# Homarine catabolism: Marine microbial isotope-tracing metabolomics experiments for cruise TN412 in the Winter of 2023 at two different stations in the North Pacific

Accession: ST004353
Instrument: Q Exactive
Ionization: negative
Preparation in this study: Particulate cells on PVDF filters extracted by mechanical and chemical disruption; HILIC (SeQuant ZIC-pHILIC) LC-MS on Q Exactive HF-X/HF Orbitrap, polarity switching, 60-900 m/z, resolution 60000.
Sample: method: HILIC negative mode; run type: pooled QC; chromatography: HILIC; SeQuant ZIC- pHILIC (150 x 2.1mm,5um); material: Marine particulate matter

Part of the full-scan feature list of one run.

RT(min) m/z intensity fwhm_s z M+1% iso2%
20.99 122.054 6.6e4 27 - - -
20.99 237.089 4.7e4 14 - - -
20.99 186.067 4.6e4 9 - - -
21.00 84.008 1.4e5 27 - - -
21.00 151.070 5.1e4 19 - - -
21.00 100.998 4.8e4 8 - - -
21.02 135.067 1.4e5 84 - - -
21.02 180.077 1.3e5 17 - - -
21.02 118.004 8.4e4 53 - - -
21.02 145.040 6.3e4 9 - - -
21.02 96.032 6.1e4 28 - - -
21.02 174.041 4.9e4 23 - - -
21.04 111.055 4.0e5 19 - - -
21.04 155.035 1.2e5 52 - - -
21.04 149.054 1.1e5 26 - - -
21.04 129.030 8.1e4 28 - - -
21.04 199.073 7.8e4 66 - - -
21.05 100.039 1.4e5 32 - - -
21.05 87.008 1.1e5 144 - - -
21.05 153.066 6.2e4 79 - - -
21.05 121.028 6.2e4 5 - - -
21.05 102.055 4.6e4 12 - - -
21.07 310.898 7.3e4 28 - - -
21.10 117.020 2.2e5 56 - - -
21.10 178.073 7.5e4 28 - - -
21.10 126.019 6.4e4 22 - - -
21.10 61.007 5.8e4 6 - - -
21.10 215.057 5.2e4 19 - - -
21.10 139.014 5.1e4 13 - - -
21.10 220.944 5.0e4 17 - - -
21.10 211.062 4.7e4 11 - - -
21.10 61.988 4.6e4 7 - - -
21.11 119.024 4.6e5 29 - - -
21.11 116.024 4.1e5 19 - - -
21.11 99.019 4.0e5 28 - - -
21.11 186.078 3.5e5 65 - - -
21.11 89.013 3.4e5 29 - - -
21.11 177.077 3.4e5 29 - - -
21.11 96.008 3.0e5 29 - - -
21.11 140.046 3.0e5 30 - - -
21.11 94.029 3.0e5 10 - - -
21.11 138.030 2.4e5 27 - - -
21.11 150.030 2.4e5 28 - - -
21.11 94.004 2.2e5 28 - - -
21.11 191.057 2.1e5 26 - - -
21.11 201.078 2.0e5 27 - - -
21.11 98.035 2.0e5 28 - - -
21.11 79.029 2.0e5 28 - - -
21.11 127.050 1.8e5 17 - - -
21.11 104.024 1.8e5 9 - - -
21.11 193.073 1.7e5 29 - - -
21.11 205.073 1.7e5 45 - - -
21.11 110.024 1.7e5 26 - - -
21.11 188.057 1.7e5 78 - - -
21.11 135.019 1.5e5 9 - - -
21.11 177.041 1.3e5 5 - - -
21.11 141.001 1.1e5 268 - - -
21.11 137.054 9.7e4 31 - - -
21.11 168.077 7.0e4 11 - - -
21.11 112.003 6.8e4 27 - - -
21.11 192.089 6.1e4 30 - - -
21.11 151.039 5.5e4 16 - - -
21.11 217.084 5.1e4 33 - - -
21.11 186.042 4.7e4 14 - - -
21.13 190.073 2.7e5 28 - - -
21.13 110.043 2.4e5 29 - - -
21.13 112.039 1.8e5 66 - - -
21.13 115.014 1.7e5 13 - - -
21.13 132.019 1.6e5 28 - - -
21.13 229.084 1.1e5 8 - - -
21.13 85.028 8.5e4 22 - - -
21.13 80.000 8.2e4 7 - - -
21.13 221.068 6.8e4 15 - - -
21.13 61.004 6.4e4 6 - - -
21.13 188.082 6.2e4 11 - - -
21.13 149.071 6.0e4 9 - - -
21.13 89.023 5.8e4 33 - - -
21.13 154.025 5.5e4 6 - - -
21.13 109.051 5.2e4 10 - - -
21.14 76.990 4.7e5 139 - - -
21.14 121.028 1.1e5 5 - - -
21.14 84.044 8.0e4 27 - - -
21.14 63.999 6.6e4 46 - - -
21.14 256.946 6.5e4 16 - - -
21.14 78.918 6.0e4 39 - - -
21.14 83.993 5.8e4 14 - - -
21.16 73.016 4.1e5 19 - - -
21.16 133.040 3.9e5 46 - - -
21.16 160.051 3.8e5 67 - - -
21.16 137.046 2.2e5 45 - - -
21.16 143.035 1.6e5 9 - - -
21.16 158.035 1.4e5 78 - - -
21.16 169.051 1.2e5 55 - - -
21.16 226.073 1.1e5 35 - - -
21.16 217.073 1.1e5 42 - - -
21.16 108.044 9.1e4 36 - - -
21.16 232.084 8.6e4 41 - - -
21.16 99.055 7.7e4 67 - - -
21.16 201.089 7.4e4 8 - - -
21.16 160.070 7.1e4 16 - - -
21.16 230.068 7.0e4 34 - - -
21.16 195.052 6.4e4 6 - - -
21.16 134.054 5.7e4 23 - - -
21.16 188.046 5.5e4 7 - - -
21.16 174.030 5.5e4 15 - - -
21.16 152.082 5.2e4 20 - - -
21.16 142.061 4.9e4 25 - - -
21.16 231.089 4.9e4 5 - - -
21.16 126.066 4.5e4 14 - - -
21.18 225.089 1.0e5 66 - - -
21.18 230.105 9.1e4 56 - - -
21.18 188.094 8.3e4 30 - - -
21.18 255.100 8.0e4 8 - - -
21.18 103.029 7.0e4 26 - - -
21.18 206.068 5.9e4 17 - - -
21.18 237.089 5.8e4 7 - - -
21.18 223.073 4.6e4 19 - - -
21.19 147.067 4.8e5 29 - - -
21.19 69.008 4.6e5 28 - - -
21.19 173.046 2.7e5 64 - - -
21.19 158.046 1.6e5 26 - - -
21.19 200.094 1.4e5 46 - - -
21.19 204.089 1.1e5 53 - - -
21.19 109.941 1.1e5 66 - - -
21.19 139.062 7.7e4 29 - - -
21.19 186.067 6.9e4 39 - - -
21.19 215.068 6.4e4 43 - - -
21.19 198.955 5.2e4 10 - - -
21.21 84.019 2.9e5 30 - - -
21.21 162.078 1.4e5 29 - - -
21.21 137.071 8.1e4 29 - - -
21.21 193.973 5.6e4 16 - - -
21.22 139.937 4.6e4 8 - - -
21.24 61.998 1.1e5 45 - - -
21.24 312.398 7.5e4 11 - - -
21.24 311.398 5.1e4 7 - - -
21.25 214.080 1.5e5 126 - - -
21.27 61.001 3.8e5 28 - - -
21.27 220.938 6.4e4 6 - - -
21.29 134.071 2.2e5 37 - - -
21.29 108.039 2.1e5 20 - - -
21.29 115.029 1.5e5 42 - - -
21.29 185.046 9.1e4 51 - - -
21.29 188.082 6.2e4 12 - - -
21.29 141.020 6.1e4 16 - - -
21.29 134.054 5.3e4 13 - - -
21.30 73.016 3.6e5 22 - - -
21.30 144.056 3.0e5 67 - - -
21.30 94.040 1.3e5 20 - - -
21.30 93.045 1.2e5 20 - - -
21.30 126.066 6.6e4 16 - - -
21.30 242.105 6.3e4 19 - - -
21.30 80.024 6.2e4 12 - - -
21.30 61.988 4.6e4 14 - - -
21.32 66.017 8.2e4 48 - - -
21.33 210.078 1.3e5 33 - - -
21.33 213.089 8.9e4 6 - - -
21.33 108.027 7.9e4 45 - - -
21.33 244.084 7.5e4 39 - - -
21.33 64.005 6.7e4 9 - - -
21.35 171.067 5.3e5 65 - - -
21.35 162.066 5.0e5 36 - - -
21.35 149.046 4.1e5 37 - - -
21.35 138.066 4.1e5 35 - - -
21.35 187.062 3.5e5 35 - - -
21.35 152.046 3.1e5 14 - - -
21.35 96.056 2.6e5 36 - - -
21.35 192.972 1.9e5 379 - - -
21.35 147.030 1.8e5 50 - - -
21.35 179.057 1.8e5 36 - - -
21.35 174.078 1.4e5 51 - - -
21.35 117.045 1.3e5 38 - - -
21.35 159.030 1.2e5 21 - - -
21.35 218.068 9.2e4 51 - - -
21.35 141.066 9.0e4 16 - - -
21.35 123.067 8.6e4 16 - - -
21.35 241.084 8.6e4 44 - - -
21.35 180.041 8.4e4 51 - - -
21.35 61.036 7.4e4 38 - - -
21.35 220.945 7.3e4 11 - - -
21.35 110.037 6.5e4 15 - - -
21.35 176.093 6.2e4 15 - - -
21.35 89.023 6.2e4 6 - - -
21.35 149.082 6.1e4 22 - - -
21.35 122.024 6.0e4 56 - - -
21.35 158.054 5.9e4 10 - - -
21.35 226.909 4.6e4 6 - - -
21.36 108.056 2.5e5 35 - - -
21.36 160.062 1.6e5 36 - - -
21.36 203.093 1.3e5 50 - - -
21.36 240.089 7.3e4 51 - - -
21.36 96.027 6.2e4 16 - - -
21.36 174.041 6.0e4 33 - - -
21.36 157.011 5.7e4 6 - - -
21.36 259.095 4.9e4 18 - - -
21.38 67.029 3.4e5 36 - - -
21.38 135.030 2.2e5 37 - - -
21.38 92.013 8.2e4 22 - - -
21.38 80.000 8.0e4 20 - - -
21.38 167.045 6.9e4 12 - - -
